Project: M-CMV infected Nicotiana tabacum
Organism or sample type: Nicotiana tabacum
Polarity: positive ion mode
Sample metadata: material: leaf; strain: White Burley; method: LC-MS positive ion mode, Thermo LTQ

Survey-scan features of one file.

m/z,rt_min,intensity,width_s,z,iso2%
730.6,5.64,2.6e4,5,-,-
935.8,5.64,2.3e4,4,-,-
950.8,5.64,2.2e4,5,-,-
726.5,5.64,2.1e4,1,-,-
356.4,5.64,1.8e4,6,-,-
515.6,5.65,6.7e4,3,1,-
510.4,5.65,3.2e4,3,-,-
491.5,5.65,1.8e4,3,-,-
522.6,5.65,5.3e4,2,-,-
731.7,5.65,5.1e4,2,1,-
989.9,5.65,4.9e4,3,1,-
270.4,5.65,3.7e4,1,-,-
544.4,5.65,2.0e4,4,-,-
727.6,5.65,1.9e4,5,-,-
876.0,5.65,1.9e4,7,-,-
743.7,5.66,5.2e4,3,1,-
443.6,5.66,4.9e4,3,-,-
613.7,5.66,3.9e4,3,-,-
427.4,5.66,3.6e4,3,-,-
318.4,5.66,3.2e4,2,-,-
737.8,5.66,1.9e4,4,-,-
973.8,5.66,1.7e4,4,-,-
836.9,5.66,1.5e4,5,-,-
803.8,5.67,5.4e4,4,-,-
541.6,5.67,4.4e4,2,-,-
449.6,5.67,2.9e4,3,-,-
272.3,5.67,2.7e4,2,-,-
941.7,5.67,2.0e4,6,-,-
823.0,5.67,1.8e4,10,-,-
984.9,5.67,1.7e4,3,-,-
940.8,5.67,1.6e4,4,-,-
864.6,5.67,1.6e4,4,-,-
861.0,5.67,1.4e4,2,-,-
538.3,5.67,6.5e4,2,1,27
723.9,5.67,6.4e4,2,1,15
495.6,5.67,2.2e4,2,-,-
339.5,5.67,2.1e4,3,-,-
659.6,5.67,1.4e4,8,-,-
653.5,5.68,1.8e4,4,-,-
657.9,5.68,1.5e4,7,-,-
797.7,5.69,7.6e4,4,1,-
806.8,5.69,7.0e4,2,1,-
417.5,5.69,5.5e4,2,1,13
348.3,5.69,5.0e4,2,-,-
757.7,5.69,4.4e4,3,1,-
350.4,5.69,2.8e4,4,-,-
906.0,5.69,2.0e4,2,-,-
622.5,5.69,1.8e4,2,-,-
200.2,5.69,1.6e4,5,-,-
460.4,5.69,1.5e4,6,-,-
797.9,5.69,7.9e4,4,1,-
349.5,5.69,6.0e4,3,-,-
792.6,5.69,4.1e4,3,1,-
777.2,5.69,3.9e4,4,-,-
749.8,5.69,3.4e4,3,1,-
981.9,5.69,2.9e4,12,-,-
836.5,5.69,2.6e4,5,-,-
323.5,5.69,2.4e4,2,-,-
652.5,5.69,1.9e4,7,-,-
742.7,5.69,1.9e4,9,-,-
381.4,5.69,1.6e4,2,-,-
376.5,5.70,4.6e4,3,-,-
300.4,5.70,4.3e4,2,-,-
567.5,5.70,4.0e4,1,-,-
583.7,5.70,3.7e4,3,-,-
946.2,5.70,2.8e4,7,-,-
800.7,5.70,2.7e4,3,-,-
854.3,5.70,1.8e4,4,-,-
652.1,5.70,1.8e4,5,-,-
768.6,5.71,2.6e4,4,1,-
600.6,5.71,2.5e4,5,-,-
322.5,5.71,2.2e4,3,-,-
901.6,5.71,1.7e4,2,-,-
924.3,5.71,1.7e4,6,-,-
998.7,5.71,1.5e4,4,-,-
951.9,5.72,5.2e4,3,1,-
623.7,5.72,2.6e4,4,-,-
895.9,5.72,2.3e4,9,1,-
929.9,5.72,1.9e4,11,-,-
619.7,5.72,1.8e4,17,-,-
532.5,5.72,1.8e4,3,-,-
874.6,5.72,1.7e4,4,-,-
892.9,5.72,1.6e4,4,-,-
889.8,5.72,6.3e4,14,-,-
599.8,5.72,3.8e4,2,-,-
816.3,5.72,3.3e4,6,-,-
533.5,5.72,3.2e4,1,-,-
427.5,5.72,2.8e4,3,-,-
877.8,5.72,2.4e4,10,-,-
839.5,5.72,2.3e4,6,-,-
646.5,5.72,1.9e4,2,-,-
288.4,5.72,1.8e4,3,-,-
938.5,5.72,1.8e4,2,-,-
479.6,5.72,1.7e4,2,-,-
273.3,5.72,1.6e4,2,-,-
883.8,5.72,1.5e4,7,-,-
880.8,5.73,7.2e4,4,1,-
271.3,5.73,7.1e4,2,-,-
357.5,5.73,6.4e4,2,1,-
317.3,5.73,6.4e4,2,-,-
311.4,5.73,3.7e4,3,1,-
305.6,5.73,3.6e4,4,-,-
607.7,5.73,3.2e4,3,-,-
334.2,5.73,3.0e4,2,-,-
567.9,5.73,2.8e4,2,-,-
983.0,5.73,2.3e4,5,-,-
873.8,5.73,1.8e4,17,-,-
568.7,5.73,1.8e4,3,-,-
569.6,5.73,1.6e4,3,-,-
988.1,5.73,1.5e4,2,-,-
819.8,5.73,1.5e4,7,-,-
833.2,5.74,5.8e4,3,1,-
686.3,5.74,5.2e4,6,1,-
816.8,5.74,2.1e4,4,-,-
169.1,5.74,1.5e4,5,-,-
822.6,5.74,4.4e4,6,1,-
913.9,5.74,3.0e4,12,1,-
820.2,5.74,2.3e4,6,-,-
644.0,5.74,1.8e4,2,-,-
854.9,5.74,1.7e4,4,-,-
606.7,5.74,1.6e4,3,-,-
970.6,5.75,6.4e4,3,1,-
821.9,5.75,5.0e4,2,-,-
846.7,5.75,4.6e4,3,-,-
316.2,5.75,3.3e4,1,-,-
688.5,5.75,2.5e4,4,-,-
864.5,5.75,1.8e4,3,-,-
321.4,5.75,1.7e4,2,-,-
448.4,5.75,1.6e4,3,-,-
638.4,5.75,1.6e4,3,-,-
690.5,5.75,1.5e4,3,-,-
669.7,5.75,1.5e4,6,-,-
984.3,5.75,1.4e4,2,-,-
992.8,5.75,1.4e4,2,-,-
860.6,5.75,1.4e4,5,-,-
585.6,5.76,3.2e4,2,-,-
745.8,5.76,2.6e4,5,-,-
928.3,5.76,1.8e4,4,-,-
565.6,5.76,1.8e4,4,-,-
898.1,5.76,1.7e4,8,-,-
763.6,5.76,1.7e4,7,-,-
612.5,5.76,6.3e4,5,-,-
629.8,5.76,3.2e4,5,-,-
912.8,5.76,2.8e4,7,-,-
949.7,5.76,2.6e4,5,-,-
708.8,5.76,2.5e4,5,-,-
579.6,5.76,2.3e4,5,-,-
770.5,5.76,2.2e4,4,-,-
762.0,5.76,2.1e4,5,-,-
843.4,5.76,2.0e4,3,-,-
488.5,5.76,1.5e4,4,-,-
947.5,5.77,3.4e4,4,1,-
617.7,5.77,3.0e4,16,-,-
660.3,5.77,2.5e4,3,-,-
746.6,5.77,2.3e4,5,-,-
105.2,5.77,2.1e4,9,-,-
95.7,5.77,2.0e4,3,-,-
843.9,5.77,2.0e4,10,-,-
457.4,5.77,1.7e4,3,-,-
591.5,5.77,1.5e4,4,-,-
369.4,5.77,1.5e4,8,-,-
313.5,5.78,8.2e4,2,1,-
681.0,5.78,6.0e4,2,-,-
522.7,5.78,3.9e4,2,-,-
845.2,5.78,3.2e4,5,-,-
750.8,5.78,2.7e4,1,-,-
664.9,5.78,2.6e4,2,-,-
744.6,5.78,2.3e4,4,-,-
649.8,5.78,2.2e4,3,-,-
946.9,5.78,2.2e4,8,-,-
592.9,5.78,1.9e4,3,-,-
881.4,5.78,1.8e4,2,-,-
748.9,5.78,1.6e4,11,-,-
477.6,5.78,1.6e4,6,-,-
892.6,5.78,1.6e4,4,-,-
625.6,5.78,1.4e4,6,-,-
979.9,5.78,7.4e4,5,1,-
516.4,5.78,7.4e4,2,1,-
796.5,5.78,6.5e4,5,-,-
521.8,5.78,3.2e4,2,-,-
615.5,5.78,3.0e4,6,-,-
309.4,5.78,2.8e4,9,-,-
481.6,5.78,2.6e4,5,-,-
605.7,5.78,2.3e4,4,-,-
647.8,5.78,2.3e4,6,-,-
551.4,5.78,2.3e4,4,-,-
951.5,5.78,2.2e4,2,-,-
738.7,5.78,2.0e4,3,1,-
964.0,5.78,1.9e4,6,-,-
668.7,5.78,1.9e4,5,-,-
286.9,5.78,1.8e4,3,-,-
620.8,5.78,1.7e4,5,-,-
534.6,5.78,1.6e4,3,-,-
714.1,5.78,1.6e4,3,-,-
689.6,5.78,1.5e4,7,-,-
675.8,5.78,1.5e4,15,-,-
890.7,5.79,4.2e4,12,1,-
953.1,5.79,4.1e4,3,-,-
614.5,5.79,4.0e4,6,-,-
968.2,5.79,3.4e4,3,-,-
505.4,5.79,2.7e4,5,-,-
926.8,5.79,2.6e4,3,-,-
833.6,5.79,2.4e4,3,-,-
769.5,5.79,2.4e4,4,-,-
770.7,5.79,2.4e4,8,-,-
982.7,5.79,2.3e4,3,-,-
865.5,5.79,2.2e4,4,-,-
938.3,5.79,2.2e4,3,-,-
583.9,5.79,2.0e4,3,-,-
639.7,5.79,2.0e4,3,-,-
510.6,5.79,2.0e4,2,-,-
873.2,5.79,1.9e4,8,-,-
744.1,5.79,1.7e4,4,-,-
644.5,5.79,1.7e4,3,-,-
925.6,5.79,1.6e4,4,-,-
690.8,5.79,1.5e4,8,-,-
936.1,5.80,4.5e4,1,1,-
627.7,5.80,2.6e4,2,-,-
848.9,5.80,1.8e4,6,-,-
790.9,5.80,1.8e4,3,-,-
896.8,5.80,1.6e4,3,-,-
285.3,5.80,1.6e4,2,-,-
999.7,5.80,1.5e4,2,-,-
618.8,5.80,1.5e4,5,-,-
734.9,5.80,4.1e4,2,1,-
886.7,5.80,2.8e4,5,-,-
922.0,5.80,2.7e4,2,-,-
844.8,5.80,2.3e4,3,-,-
834.8,5.80,2.1e4,6,-,-
851.7,5.80,2.1e4,8,1,-
709.8,5.80,1.8e4,7,-,-
787.8,5.81,7.2e4,4,1,-
340.6,5.81,5.1e4,2,1,-
656.5,5.81,4.1e4,2,1,-
585.6,5.81,3.5e4,3,1,-
609.6,5.81,3.2e4,2,-,-
357.3,5.81,3.1e4,2,-,-
584.7,5.81,2.9e4,6,-,-
749.8,5.81,2.7e4,4,-,-
303.6,5.81,2.4e4,2,-,-
856.6,5.81,2.3e4,4,-,-
597.6,5.81,2.2e4,3,-,-
812.6,5.81,2.0e4,5,-,-
628.6,5.81,1.9e4,2,-,-
898.9,5.81,1.7e4,7,-,-
732.3,5.81,1.7e4,2,-,-
927.9,5.81,1.6e4,6,-,-
932.8,5.81,1.6e4,2,1,-
678.8,5.81,1.6e4,4,-,-
300.3,5.81,1.5e4,2,-,-
977.9,5.82,3.7e4,4,1,-
909.1,5.82,3.3e4,5,-,-
672.6,5.82,2.7e4,5,1,-
965.7,5.82,1.9e4,4,1,-
931.9,5.82,1.6e4,6,-,-
546.6,5.82,5.5e4,2,-,-
547.7,5.82,4.5e4,2,-,-
476.3,5.82,3.6e4,5,1,-
830.8,5.82,2.2e4,6,-,-
482.5,5.82,1.5e4,4,-,-
821.2,5.82,1.4e4,4,-,-
509.6,5.83,4.7e4,2,-,-
548.6,5.83,4.4e4,2,-,-
496.6,5.83,2.4e4,2,-,-
970.9,5.83,2.2e4,4,1,-
556.3,5.84,4.1e4,4,1,-
452.5,5.84,2.0e4,2,-,-
543.5,5.84,1.8e4,6,-,-
850.0,5.84,1.5e4,3,-,-
866.7,5.84,1.4e4,9,-,-
847.7,5.85,2.1e4,4,-,-
940.7,5.85,1.7e4,7,-,-
764.9,5.85,1.6e4,4,-,-
892.8,5.85,1.5e4,5,-,-
408.3,5.85,7.9e4,2,1,-
244.2,5.85,6.5e4,2,-,-
407.6,5.85,3.4e4,4,-,-
692.9,5.85,3.2e4,4,-,-
360.3,5.85,3.0e4,4,-,-
670.6,5.85,3.0e4,4,-,-
742.6,5.85,2.5e4,4,-,-
714.6,5.85,2.5e4,3,-,-
364.3,5.85,2.3e4,2,-,-
637.7,5.85,1.9e4,4,-,-
766.3,5.86,6.7e4,3,1,-
440.4,5.86,3.2e4,2,-,-
930.7,5.86,1.8e4,9,-,-
773.7,5.87,7.9e4,3,-,-
490.3,5.87,7.1e4,2,1,-
611.6,5.87,5.4e4,3,-,-
827.8,5.87,4.7e4,3,-,-
495.6,5.87,3.4e4,6,-,-
530.5,5.87,3.3e4,2,-,-
671.8,5.87,2.6e4,3,-,-
535.6,5.87,2.3e4,1,-,-
947.8,5.87,1.9e4,5,-,-
561.7,5.87,1.6e4,6,-,-
429.5,5.88,7.8e4,3,1,-
322.5,5.88,5.1e4,2,1,-
621.7,5.88,3.3e4,2,1,-
769.9,5.88,3.1e4,5,-,-
799.4,5.88,3.1e4,3,-,-
159.0,5.88,2.9e4,14,-,-
740.6,5.88,2.9e4,4,1,-
902.8,5.88,2.1e4,9,-,-
469.6,5.88,2.1e4,3,1,-
785.8,5.88,7.6e4,4,-,-
951.8,5.88,4.2e4,4,-,-
756.1,5.88,1.8e4,5,-,-
901.7,5.88,1.7e4,5,-,-
359.7,5.88,1.7e4,4,-,-
865.5,5.88,1.5e4,5,-,-
698.7,5.88,1.4e4,2,-,-
770.5,5.89,5.9e4,4,-,-
367.5,5.89,5.2e4,2,1,-
872.6,5.89,2.0e4,8,-,-
954.8,5.89,1.6e4,3,-,-
861.7,5.89,1.5e4,12,-,-
786.8,5.90,7.4e4,4,-,-
362.2,5.90,5.1e4,2,-,-
881.6,5.90,3.8e4,4,-,-
641.9,5.90,3.6e4,3,-,-
539.7,5.90,3.1e4,3,1,22
833.9,5.90,3.0e4,5,-,-
788.8,5.90,2.5e4,8,-,-
300.3,5.90,2.3e4,2,-,-
869.8,5.90,2.1e4,14,-,-
521.6,5.90,1.9e4,4,-,-
583.7,5.90,1.8e4,4,-,-
582.6,5.90,1.8e4,3,-,-
644.5,5.90,1.8e4,4,-,-
697.9,5.90,1.4e4,4,-,-
431.5,5.90,8.1e4,2,-,-
919.9,5.90,3.9e4,4,1,-
471.6,5.90,3.4e4,2,-,-
684.6,5.90,2.7e4,2,-,-
631.9,5.90,2.1e4,5,-,-
919.1,5.90,2.1e4,4,-,-
122.9,5.90,1.6e4,13,-,-
896.6,5.90,1.5e4,3,-,-
646.5,5.91,5.9e4,3,1,19
549.6,5.91,4.0e4,3,-,-
651.7,5.91,2.7e4,3,-,-
534.4,5.91,2.0e4,4,-,-
106.0,5.91,2.0e4,16,-,-
509.7,5.91,1.7e4,3,-,-
630.8,5.91,1.6e4,4,-,-
457.5,5.91,1.4e4,3,-,-
734.2,5.91,1.4e4,3,-,-
550.7,5.92,6.6e4,4,-,-
839.1,5.92,1.8e4,5,-,-
653.6,5.93,6.5e4,3,1,19
598.6,5.93,3.6e4,4,-,-
712.4,5.93,3.0e4,2,-,-
581.7,5.93,1.8e4,3,-,-
733.7,5.93,1.7e4,2,1,-
875.8,5.93,1.5e4,12,-,-
532.5,5.93,1.4e4,4,-,-
432.3,5.93,7.6e4,3,1,-
437.6,5.93,5.3e4,3,1,-
643.7,5.93,1.9e4,8,-,-
667.8,5.94,4.5e4,6,-,-
638.2,5.94,4.4e4,4,-,-
203.1,5.94,2.7e4,20,-,-
852.1,5.94,1.7e4,10,-,-
415.5,5.94,1.5e4,3,-,-
882.2,5.95,3.2e4,3,-,-
907.7,5.95,2.1e4,3,-,-
871.6,5.95,2.0e4,7,-,-
892.8,5.95,1.7e4,3,-,-
645.8,5.96,5.7e4,2,-,-
904.8,5.96,3.3e4,17,-,-
668.5,5.96,2.8e4,5,-,-
909.8,5.96,2.7e4,4,-,-
311.5,5.96,1.9e4,2,-,-
455.7,5.96,1.9e4,3,1,-
896.1,5.96,1.9e4,4,-,-
758.4,5.96,1.8e4,3,-,-
931.9,5.96,1.6e4,3,-,-
806.9,5.96,7.7e4,6,-,-
967.9,5.96,6.9e4,3,-,-
789.9,5.96,5.9e4,2,1,-
975.9,5.96,4.6e4,3,1,-
623.8,5.96,4.6e4,3,1,-
832.9,5.96,3.9e4,3,-,-
916.1,5.96,3.5e4,4,-,-
878.9,5.96,2.5e4,5,-,-
899.3,5.96,2.5e4,4,1,-
765.9,5.96,1.9e4,3,-,-
922.0,5.96,1.8e4,7,-,-
626.2,5.96,1.8e4,2,-,-
974.2,5.96,1.7e4,2,-,-
846.8,5.96,1.4e4,4,-,-
807.9,5.97,8.4e4,2,-,-
947.1,5.97,7.4e4,2,1,14
946.1,5.97,7.4e4,2,-,-
808.8,5.97,7.0e4,2,-,-
685.7,5.97,7.0e4,3,-,-
809.8,5.97,6.6e4,2,1,-
579.7,5.97,5.9e4,2,-,-
